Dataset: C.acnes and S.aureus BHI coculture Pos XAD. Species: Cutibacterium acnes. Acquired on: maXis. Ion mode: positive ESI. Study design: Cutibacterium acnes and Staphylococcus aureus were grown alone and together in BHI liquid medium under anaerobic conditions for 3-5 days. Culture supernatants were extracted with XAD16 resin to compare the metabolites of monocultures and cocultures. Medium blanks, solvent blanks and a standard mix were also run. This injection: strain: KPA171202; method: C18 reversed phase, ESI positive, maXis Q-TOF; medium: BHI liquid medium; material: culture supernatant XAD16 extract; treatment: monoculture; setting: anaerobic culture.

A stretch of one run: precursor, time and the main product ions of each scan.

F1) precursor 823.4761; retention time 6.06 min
MAJOR, 40-100%: 360.1904. MODERATE, 10-40%: 263.1390 361.1941. MINOR, 0-10%: 226.1543 229.1535 230.1110 245.1115 254.1498 296.1930 326.2050 344.1858 362.1931 638.3487 639.3530.

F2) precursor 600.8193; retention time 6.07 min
MAJOR, 40-100%: 229.1537 383.2280. MODERATE, 10-40%: 136.0759 217.1334 230.1566 245.1282 247.1182 286.1752 312.1543 384.2314 399.2007 411.2241. MINOR, 0-10%: 155.0805 183.1479 211.1425 261.1241 266.1488 275.1144 294.1436 412.2302 530.2993 574.2864.

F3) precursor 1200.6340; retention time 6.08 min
MAJOR, 40-100%: 383.2277 627.3499. MODERATE, 10-40%: 229.1538 384.2303 411.2241 574.2869 628.3538 790.4165. MINOR, 0-10%: 217.1347 245.1257 286.1785 385.2346 399.2016 408.1907 412.2281 575.2919 629.3542 791.4180 818.4189.

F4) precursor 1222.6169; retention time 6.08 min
MAJOR, 40-100%: 1222.6177. MODERATE, 10-40%: 383.2285 384.2306 627.3490. MINOR, 0-10%: 204.0889 205.0968 229.1544 230.1546 245.1143 263.1369 344.1752 399.2012 411.2202 440.2480 574.2974 575.2848 583.3257 628.3484 629.3511 790.4129 791.4304 827.4203.

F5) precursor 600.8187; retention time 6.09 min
MAJOR, 40-100%: 229.1546 383.2279. MODERATE, 10-40%: 155.0811 183.1469 211.1440 217.1310 245.1346 286.1753 312.1540 360.1929 384.2319 399.2009 411.2223. MINOR, 0-10%: 136.0742 230.1566 247.1176 263.1353 275.1117 294.1415 326.2050 412.2251 530.2950.

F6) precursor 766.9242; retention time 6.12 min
MAJOR, 40-100%: 344.1813 409.2071 508.2761 583.3237. MODERATE, 10-40%: 169.1324 199.1070 227.1024 310.1403 342.1811 345.1830 381.2120 410.2108 455.2646 480.2804 509.2784 584.3249 607.3452 608.3472. MINOR, 0-10%: 229.1175 229.1540 585.3281 682.3925.

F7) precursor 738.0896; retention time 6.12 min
MAJOR, 40-100%: 226.1545 254.1493 344.1802 583.3237. MODERATE, 10-40%: 199.1063 227.1026 229.1163 229.1538 244.1286 245.1239 342.1808 345.1840 455.2654 472.2895 555.3324 584.3209 638.3489 639.3508. MINOR, 0-10%: 217.1312 227.1587 486.2665 519.2887.

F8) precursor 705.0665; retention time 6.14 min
MAJOR, 40-100%: 245.1129. MODERATE, 10-40%: 226.1540 246.1166 254.1496 342.1802 455.2643 583.3258 638.3519. MINOR, 0-10%: 195.1111 227.1573 229.1544 308.1950 343.1854 355.1636 427.2686 456.2680 472.2933 486.2704 555.3292 584.3278 620.3380 639.3523.

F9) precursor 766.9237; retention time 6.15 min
MAJOR, 40-100%: 344.1811 409.2071 508.2758 583.3226. MODERATE, 10-40%: 169.1333 227.1022 310.1378 342.1806 345.1850 381.2110 410.2094 455.2643 480.2800 509.2768 584.3259 607.3434 608.3469. MINOR, 0-10%: 199.1069 229.1173 296.1955 555.3312 682.3892.

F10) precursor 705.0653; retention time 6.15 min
MAJOR, 40-100%: 245.1130. MODERATE, 10-40%: 226.1534 246.1156 254.1488 342.1807 455.2642 583.3232 638.3492. MINOR, 0-10%: 209.0905 229.1530 244.1277 296.1959 308.1925 355.1574 358.2112 391.2329 409.2421 472.2884 555.3341 584.3256 620.3388 639.3530.

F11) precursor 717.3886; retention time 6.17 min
MAJOR, 40-100%: 245.1124 409.2075 508.2754. MODERATE, 10-40%: 169.1329 246.1161 310.1389 381.2134 455.2648 509.2781 583.3227 584.3262 607.3451. MINOR, 0-10%: 229.1545 296.1949 342.1827 410.2096 456.2702 472.2895 480.2798 555.3250 608.3473 682.3879.

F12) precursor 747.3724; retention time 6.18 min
MAJOR, 40-100%: 233.1274 261.1229. MODERATE, 10-40%: 226.1541 234.1303 344.1850 372.1931 376.1849 469.2458. MINOR, 0-10%: 183.1475 197.1248 227.1028 229.1187 229.1512 230.1099 244.1258 245.1169 254.1492 262.1236 279.1333 308.1947 470.2498 604.3079.

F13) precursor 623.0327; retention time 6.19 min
MAJOR, 40-100%: 540.0041 623.0317. MODERATE, 10-40%: 393.9708 415.9721 455.9881 475.9925 477.9887 541.0068 558.0181. MINOR, 0-10%: 229.1528 269.9361 287.9474 289.9407 290.9255 331.9523 333.9518 351.9589 391.9707 413.9789 457.9875 478.9870 559.0220.

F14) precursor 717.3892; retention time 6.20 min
MAJOR, 40-100%: 245.1122 409.2072 583.3240. MODERATE, 10-40%: 169.1324 246.1148 310.1395 381.2127 455.2654 480.2803 508.2762 584.3282 607.3464. MINOR, 0-10%: 229.1544 296.1944 342.1814 382.2162 410.2122 472.2930 509.2802 555.3287 608.3455 682.3901.

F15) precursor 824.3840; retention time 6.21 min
MAJOR, 40-100%: 229.1538 440.2488 491.1768. MODERATE, 10-40%: 212.1020 230.1572 288.1185 376.1510 441.2508 473.1649 492.1808 534.2210 562.2139 563.2145 647.2994. MINOR, 0-10%: 217.0820 275.1036 314.1540 344.1833 427.1569 516.2103 535.2210 648.3022.

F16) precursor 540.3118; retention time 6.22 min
MAJOR, 40-100%: 169.1305 296.1940 342.1808 381.2117 395.2645 409.2081 473.2744 508.2752. MODERATE, 10-40%: 120.0811 132.1023 140.0719 185.0901 197.1271 217.1316 229.1574 245.1276 279.1717 310.1373 382.2159 410.2073 474.2693 492.3192.

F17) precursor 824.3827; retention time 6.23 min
MAJOR, 40-100%: 229.1534 440.2482 491.1749. MODERATE, 10-40%: 212.1033 230.1560 376.1474 441.2489 473.1660 492.1769 534.2166 562.2128 647.3033. MINOR, 0-10%: 217.0821 245.1132 275.1003 288.1147 343.1975 344.1860 427.1596 516.2106 535.2153 563.2194.

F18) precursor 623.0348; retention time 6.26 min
MAJOR, 40-100%: 540.0055 623.0331. MODERATE, 10-40%: 393.9679 413.9745 415.9690 455.9890 475.9913 477.9883 558.0172. MINOR, 0-10%: 274.9321 287.9471 289.9436 329.9614 331.9528 333.9441 351.9608 353.9578 414.9578 457.9814 478.9847 541.0078 559.0155.

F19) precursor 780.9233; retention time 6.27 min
MAJOR, 40-100%: 473.2747. MODERATE, 10-40%: 229.1514 230.1104 244.1254 245.1120 314.1862 342.1798 344.1819 437.2055 455.2632 474.2780 536.2695 583.3227 584.3195 778.4059. MINOR, 0-10%: 215.1396 312.1595 345.1877 360.1889 409.2067 508.2680 635.3522.

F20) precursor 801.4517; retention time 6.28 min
MAJOR, 40-100%: 360.1906. MODERATE, 10-40%: 229.1546 263.1392 361.1935. MINOR, 0-10%: 169.1308 195.1112 197.1263 213.1253 215.1359 230.1127 244.1294 245.1103 264.1344 302.1684 308.1577 344.1828 409.2496 473.2810 583.3164 638.3470 639.3600 799.4678.

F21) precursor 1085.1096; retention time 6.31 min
MAJOR, 40-100%: 344.1805. MODERATE, 10-40%: 345.1824 472.2405 583.3220 584.3299 638.3518 926.5072 927.5037. MINOR, 0-10%: 227.1001 245.1111 326.1674 346.1844 376.1854 409.2475 455.2547 537.3038 729.3984 848.4541 928.4929 1025.5648 1032.6201 1033.6421.

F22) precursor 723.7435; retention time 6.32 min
MAJOR, 40-100%: 227.1053 229.1528 244.1285 344.1815 583.3184. MODERATE, 10-40%: 183.1136 199.1074 229.1139 230.1141 245.1160 281.2206 308.1636 308.1948 342.1801 343.1821 345.1791 409.2419 455.2670 472.2928 584.3215 638.3452 682.3843.

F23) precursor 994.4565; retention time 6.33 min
MAJOR, 40-100%: 261.1222 376.1860 619.2748. MODERATE, 10-40%: 169.1315 229.1533 230.1140 233.1262 244.1282 245.1076 262.1207 274.0896 359.1176 377.1938 440.2556 473.2766 489.2650 506.1886 583.3179 591.2766 620.2745 879.3975 880.4135.

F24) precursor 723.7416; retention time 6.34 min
MAJOR, 40-100%: 227.1031 344.1811 583.3212. MODERATE, 10-40%: 183.1108 199.1063 215.1369 229.1158 229.1543 244.1270 245.1148 245.1311 342.1804 343.1819 345.1818 409.2397 455.2586 472.2871 486.2681 537.3013 584.3245 638.3505 639.3578.

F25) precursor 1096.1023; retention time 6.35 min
MAJOR, 40-100%: 344.1794. MODERATE, 10-40%: 227.0999 245.1134 345.1841 472.2364 583.3255 638.3477 848.4619 926.4938 927.5074. MINOR, 0-10%: 229.1572 230.1106 308.1924 454.2301 455.2621 473.2349 537.3015 584.3274 594.3211 948.4767 1032.6157 1033.6021.

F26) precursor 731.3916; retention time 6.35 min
MAJOR, 40-100%: 245.1127 437.2016. MODERATE, 10-40%: 116.0717 169.1344 227.1013 229.1548 230.1141 246.1118 338.1332 344.1831 409.2068 455.2612 536.2679 537.2795 583.3258 584.3274. MINOR, 0-10%: 199.1067 244.1284 314.1869 342.1819 438.2053 508.2794.

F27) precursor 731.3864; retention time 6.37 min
MAJOR, 40-100%: 245.1122. MODERATE, 10-40%: 227.1011 229.1538 230.1148 244.1292 246.1187 338.1304 342.1756 344.1819 409.2014 437.2025 455.2631 536.2690 583.3219 584.3168. MINOR, 0-10%: 147.0758 296.1957 345.1849 438.2078 508.2768 537.2706 729.2913.

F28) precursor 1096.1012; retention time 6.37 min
MAJOR, 40-100%: 344.1808. MODERATE, 10-40%: 227.1015 245.1120 345.1837 440.2530 472.2389 583.3220 638.3524 827.4356 848.4451 926.5062 927.5088 928.5065. MINOR, 0-10%: 213.1245 244.1270 308.1913 346.1846 585.3356 594.3229 682.4027 949.4866 1032.5994.

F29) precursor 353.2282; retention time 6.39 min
MAJOR, 40-100%: 353.2277. MODERATE, 10-40%: 120.0807. MINOR, 0-10%: 95.0473 115.0384 123.0901 130.0682 132.0789 140.1036 146.0954 149.1107 153.9935 172.0103 188.1197 199.0597 203.0026 205.1016 205.1170 217.1145 232.1448 239.1748 254.0922 265.0970.

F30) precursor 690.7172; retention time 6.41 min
MAJOR, 40-100%: 245.1134. MODERATE, 10-40%: 183.1108 212.1020 229.1541 246.1157 342.1807 455.2601 583.3234 584.3282 638.3490. MINOR, 0-10%: 195.1139 209.0901 217.1335 227.0675 227.1030 230.1142 230.1563 308.1954 409.2401 486.2656 620.3446 639.3442.
